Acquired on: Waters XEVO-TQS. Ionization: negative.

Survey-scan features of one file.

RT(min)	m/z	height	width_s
9.38	160.065	8.3e6	6
9.38	159.489	7.5e6	8
9.38	224.677	7.2e6	8
9.38	159.937	7.1e6	8
9.38	159.553	7.0e6	6
9.38	224.997	6.9e6	8
9.38	159.617	6.8e6	8
9.38	160.129	6.7e6	6
9.38	161.794	6.6e6	6
9.38	137.204	6.5e6	6
9.38	161.858	5.7e6	8
9.38	224.357	5.4e6	6
9.38	236.716	5.2e6	12
9.38	237.036	4.4e6	8
9.38	225.125	4.0e6	10
9.38	162.178	3.8e6	8
9.41	232.681	2.4e7	8
9.41	232.617	2.2e7	8
9.41	232.938	2.1e7	8
9.41	232.809	2.1e7	8
9.41	232.425	2.0e7	8
9.41	232.553	2.0e7	8
9.41	232.874	1.9e7	8
9.41	232.489	1.8e7	8
9.41	232.745	1.7e7	8
9.41	233.002	1.6e7	8
9.41	234.795	1.5e7	8
9.41	234.538	1.5e7	8
9.41	232.361	1.5e7	8
9.41	234.410	1.5e7	8
9.41	234.987	1.5e7	8
9.41	234.859	1.5e7	8
9.41	232.297	1.5e7	8
9.41	234.602	1.4e7	8
9.41	234.923	1.4e7	8
9.41	233.066	1.4e7	8
9.41	234.474	1.4e7	10
9.41	234.731	1.4e7	8
9.41	234.666	1.4e7	8
9.41	233.130	1.3e7	8
9.41	235.051	1.3e7	8
9.41	230.760	1.2e7	6
9.41	234.346	1.1e7	8
9.41	232.233	1.1e7	8
9.41	230.504	1.1e7	6
9.41	230.568	1.1e7	6
9.41	230.888	1.0e7	8
9.41	230.440	9.4e6	8
9.41	230.953	9.0e6	8
9.41	231.017	9.0e6	8
9.41	234.282	9.0e6	8
9.41	230.376	8.6e6	6
9.41	231.081	8.3e6	8
9.41	161.666	8.2e6	6
9.41	233.194	7.6e6	8
9.41	236.844	7.6e6	6
9.41	159.681	7.3e6	8
9.41	161.730	7.3e6	6
9.41	230.312	7.1e6	8
9.41	235.115	6.9e6	8
9.41	162.050	6.5e6	8
9.41	236.523	6.1e6	8
9.41	236.587	5.7e6	6
9.41	235.179	5.6e6	8
9.41	236.780	5.2e6	8
9.41	255.477	5.0e6	6
9.41	240.750	4.9e6	16
9.41	255.413	4.2e6	14
9.41	227.046	3.8e6	10
9.41	240.493	3.2e6	16
9.45	61.763	5.8e6	20
9.45	62.211	4.7e6	18
9.45	61.635	4.4e6	16
9.48	241.070	5.5e6	14
9.48	62.147	5.4e6	12
9.48	240.814	4.8e6	16
9.48	240.558	4.4e6	14
9.48	238.893	4.4e6	14
9.48	239.021	2.7e6	12
9.48	238.829	2.6e6	14
9.48	238.444	1.9e6	10
9.52	240.942	5.0e6	16
9.52	238.060	4.5e6	6
9.52	238.124	3.2e6	8
9.52	237.484	3.0e6	8
9.52	238.573	2.7e6	10
9.52	239.213	2.5e6	8
9.52	238.637	2.4e6	12
9.52	239.789	2.1e6	10
9.52	239.661	2.0e6	14
9.52	240.301	1.9e6	10
9.55	61.699	5.6e6	16
9.55	240.878	5.4e6	16
9.55	60.738	3.6e6	10
9.55	238.380	2.9e6	8
9.55	237.676	2.4e6	10
9.55	242.735	2.4e6	12
9.58	238.701	2.9e6	10
9.62	254.837	1.8e6	16
9.75	78.926	8.8e5	10
9.79	96.858	1.4e6	12
